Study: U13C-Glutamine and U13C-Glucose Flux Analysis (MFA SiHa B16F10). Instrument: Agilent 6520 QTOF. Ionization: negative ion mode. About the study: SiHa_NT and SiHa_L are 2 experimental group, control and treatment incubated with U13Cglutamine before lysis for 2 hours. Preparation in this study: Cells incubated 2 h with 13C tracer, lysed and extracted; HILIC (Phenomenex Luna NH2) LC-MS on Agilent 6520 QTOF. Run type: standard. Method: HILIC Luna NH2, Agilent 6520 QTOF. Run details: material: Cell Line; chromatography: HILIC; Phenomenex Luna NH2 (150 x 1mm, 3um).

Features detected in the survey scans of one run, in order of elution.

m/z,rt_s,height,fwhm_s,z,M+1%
380.976,1635,1.2e3,31,-,-
414.252,1635,9.4e2,38,-,-
259.923,1635,9.1e2,11,-,-
629.349,1635,8.9e2,13,-,-
213.187,1635,7.4e2,13,-,-
507.304,1635,7.2e2,13,-,-
618.344,1636,9.6e2,29,-,-
537.322,1636,8.8e2,9,-,-
650.393,1636,8.7e2,10,-,-
533.320,1636,8.2e2,36,-,-
521.307,1636,7.8e2,8,-,-
306.152,1636,7.2e2,11,-,-
491.300,1637,1.3e3,50,-,-
700.391,1637,1.2e3,35,-,-
196.994,1637,1.1e3,26,-,-
60.019,1637,1.0e3,14,-,-
363.205,1637,9.3e2,56,-,-
686.379,1637,8.4e2,36,-,-
152.932,1637,8.4e2,29,-,-
497.282,1637,7.8e2,8,-,-
494.969,1638,1.7e3,14,-,-
293.178,1638,1.4e3,16,-,-
430.248,1638,1.2e3,46,-,-
269.213,1638,1.1e3,16,-,-
439.280,1638,8.9e2,5,-,-
703.388,1638,8.1e2,30,-,-
392.238,1638,7.5e2,8,-,-
117.038,1638,7.3e2,7,-,-
982.996,1639,1.6e3,10,-,-
474.292,1639,1.2e3,12,-,-
450.287,1639,1.2e3,29,-,-
451.284,1639,8.7e2,20,-,-
175.956,1639,8.5e2,12,-,-
551.344,1639,8.0e2,6,-,-
418.254,1640,1.4e3,19,-,-
259.922,1640,7.7e2,20,-,-
349.191,1640,7.4e2,8,-,-
445.293,1641,1.3e3,11,-,-
176.895,1641,1.2e3,56,-,-
444.972,1641,9.9e2,20,-,-
715.377,1641,9.5e2,22,-,-
277.124,1641,8.8e2,40,-,-
440.112,1642,1.7e3,13,-,-
233.048,1642,1.2e3,11,-,-
483.306,1642,1.2e3,24,-,-
176.927,1642,1.1e3,16,-,-
339.179,1642,9.9e2,7,-,-
517.316,1642,9.6e2,6,-,-
487.294,1642,8.9e2,10,-,-
603.329,1642,8.7e2,12,-,-
793.404,1642,8.0e2,23,-,-
256.237,1642,7.3e2,26,-,-
581.367,1643,1.7e3,51,-,-
434.288,1643,1.6e3,15,-,-
228.207,1643,1.3e3,15,-,-
623.368,1643,1.1e3,24,-,-
377.187,1643,9.7e2,12,-,-
278.148,1643,7.8e2,15,-,-
281.250,1644,1.2e3,18,-,-
209.070,1644,8.9e2,39,-,-
350.112,1644,8.8e2,9,-,-
675.380,1644,8.8e2,23,-,-
223.028,1644,8.0e2,16,-,-
297.155,1645,1.5e3,13,-,-
295.158,1645,1.5e3,21,-,-
617.348,1645,1.5e3,8,-,-
134.974,1645,1.0e3,32,-,-
239.060,1645,9.2e2,10,-,-
423.046,1645,8.5e2,6,-,-
334.145,1646,1.0e3,46,-,-
597.353,1646,8.8e2,14,-,-
420.243,1646,8.5e2,8,-,-
349.195,1646,7.9e2,11,-,-
490.298,1646,7.4e2,9,-,-
749.298,1647,1.4e3,17,-,-
445.287,1647,1.3e3,17,-,-
417.266,1647,1.2e3,28,-,-
477.293,1647,8.5e2,27,-,-
633.357,1647,7.2e2,15,-,-
297.152,1648,1.4e3,24,-,-
195.907,1648,1.3e3,31,-,-
120.039,1648,1.0e3,11,-,-
627.348,1648,8.3e2,28,-,-
430.252,1648,8.0e2,25,-,-
451.274,1648,7.5e2,15,-,-
463.283,1649,1.3e3,39,-,-
235.111,1649,1.2e3,24,-,-
278.155,1649,8.2e2,7,-,-
625.357,1649,7.7e2,7,-,-
318.888,1649,7.3e2,11,-,-
347.208,1650,1.4e3,24,-,-
363.203,1650,8.4e2,32,-,-
175.959,1650,7.3e2,12,-,-
284.267,1651,9.9e2,12,-,-
474.294,1651,9.8e2,13,-,-
517.306,1651,9.2e2,8,-,-
505.305,1651,7.2e2,21,-,-
418.247,1652,1.2e3,40,-,-
460.295,1652,9.5e2,18,-,-
644.362,1652,7.5e2,40,-,-
233.044,1653,1.4e3,12,-,-
280.983,1653,8.1e2,13,-,-
202.055,1654,8.2e2,52,-,-
440.118,1655,1.3e3,15,-,-
462.279,1655,1.0e3,17,-,-
423.265,1655,9.9e2,7,-,-
446.276,1655,8.5e2,4,-,-
349.084,1656,7.8e2,11,-,-
318.149,1657,1.5e3,134,-,-
330.991,1657,1.3e3,8,-,-
277.122,1657,1.0e3,13,-,-
581.361,1657,9.5e2,14,-,-
474.288,1657,8.3e2,6,-,-
522.109,1658,9.5e2,13,-,-
276.880,1658,8.1e2,18,-,-
645.362,1658,7.9e2,8,-,-
806.987,1659,1.7e3,50,-,-
217.104,1659,1.0e3,8,-,-
430.246,1659,8.9e2,30,-,-
685.376,1659,8.9e2,8,-,-
617.362,1660,8.8e2,15,-,-
673.372,1661,1.0e3,26,-,-
209.069,1661,9.5e2,29,-,-
607.381,1662,1.3e3,46,-,-
259.924,1662,8.8e2,15,-,-
361.188,1663,1.7e3,16,-,-
476.307,1663,1.1e3,6,-,-
196.996,1663,1.0e3,8,-,-
177.042,1664,1.7e3,10,-,-
235.112,1664,1.2e3,7,-,-
345.012,1664,7.3e2,21,-,-
195.034,1665,1.7e3,25,-,-
603.067,1665,1.5e3,28,1,50
546.113,1665,1.1e3,22,-,-
419.087,1665,8.9e2,16,-,-
210.929,1666,1.6e3,16,-,-
223.028,1666,1.2e3,19,-,-
120.039,1666,1.2e3,12,-,-
235.110,1666,1.1e3,59,-,-
519.323,1666,1.1e3,10,-,-
445.276,1666,9.2e2,7,-,-
419.082,1666,9.1e2,42,-,-
617.353,1666,8.9e2,19,-,-
593.130,1666,8.5e2,22,-,-
483.303,1666,8.4e2,20,-,-
389.305,1666,8.3e2,13,-,-
563.200,1666,8.2e2,12,-,-
285.047,1667,1.7e3,49,-,-
539.143,1667,1.5e3,62,-,-
446.274,1667,9.8e2,11,-,-
61.989,1668,9.9e2,21,-,-
152.931,1668,9.1e2,55,-,-
645.354,1668,7.3e2,21,-,-
247.045,1669,1.2e3,23,-,-
476.299,1669,8.0e2,8,-,-
306.075,1670,1.3e3,71,-,-
361.117,1670,1.2e3,18,-,-
291.097,1670,8.2e2,23,-,-
377.193,1670,7.7e2,17,-,-
647.073,1670,7.3e2,23,-,-
591.339,1671,9.5e2,9,-,-
569.095,1671,8.6e2,20,-,-
474.288,1671,7.7e2,8,-,-
141.016,1672,7.8e2,47,-,-
451.167,1672,7.7e2,11,-,-
392.287,1673,1.7e3,14,-,-
171.138,1673,1.0e3,34,-,-
278.148,1673,8.3e2,13,-,-
445.285,1673,8.2e2,9,-,-
552.809,1673,8.0e2,19,-,-
260.920,1673,7.6e2,12,-,-
601.232,1674,1.2e3,22,-,-
643.366,1674,9.2e2,34,-,-
291.103,1674,9.1e2,8,-,-
268.153,1675,1.4e3,96,-,-
463.274,1676,1.1e3,18,-,-
457.294,1676,8.5e2,7,-,-
517.101,1677,1.7e3,8,-,-
247.042,1677,1.4e3,5,-,-
295.159,1677,8.0e2,28,-,-
305.209,1677,7.8e2,12,-,-
519.327,1677,7.8e2,50,-,-
609.360,1677,7.6e2,19,-,-
361.190,1678,1.4e3,62,-,-
430.969,1678,8.0e2,7,-,-
390.251,1679,1.4e3,14,-,-
518.850,1679,8.3e2,35,-,-
293.177,1680,1.5e3,29,-,-
390.303,1680,9.7e2,11,-,-
540.143,1680,8.2e2,56,-,-
477.286,1680,7.9e2,22,-,-
437.972,1681,7.6e2,12,-,-
1176.236,1682,1.5e3,6,-,-
880.022,1682,1.5e3,77,-,-
120.039,1682,9.8e2,23,-,-
366.886,1682,9.6e2,106,-,-
434.289,1682,9.6e2,7,-,-
474.288,1682,8.1e2,12,-,-
295.155,1682,7.6e2,11,-,-
199.167,1683,8.3e2,8,-,-
